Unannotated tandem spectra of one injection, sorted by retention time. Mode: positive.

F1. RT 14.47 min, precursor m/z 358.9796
116.0529 = 100
229.9739 = 4
358.9808 = 36

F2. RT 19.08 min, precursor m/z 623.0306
215.1426 = 22
223.0518 = 100
271.2054 = 37
279.1147 = 76
335.1771 = 24
397.0600 = 10
453.1234 = 31
509.1854 = 50
540.0067 = 17
565.2463 = 28

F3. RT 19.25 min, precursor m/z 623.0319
125.9908 = 19
223.0514 = 62
279.1149 = 34
289.9445 = 19
291.9379 = 14
331.9542 = 29
393.9706 = 42
540.0070 = 77
623.0314 = 100

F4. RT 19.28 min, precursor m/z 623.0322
125.9915 = 23
223.0522 = 47
279.1147 = 22
289.9447 = 23
331.9549 = 37
351.9603 = 23
393.9713 = 50
455.9883 = 38
540.0082 = 98
623.0316 = 100

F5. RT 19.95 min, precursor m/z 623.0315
105.0697 = 100
269.9362 = 16
289.9434 = 14
331.9550 = 29
393.9712 = 44
455.9896 = 27
540.0078 = 90

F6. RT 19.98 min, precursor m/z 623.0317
105.0695 = 100
289.9434 = 15
291.9384 = 10
331.9532 = 27
393.9707 = 37
413.9780 = 25
455.9883 = 23
540.0073 = 62

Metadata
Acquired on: impact II
Sample: run type: blank
Data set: Broward County SCTLD Diseased, Recovered, Healthy Corals, Cultured Symbiodiniaceae
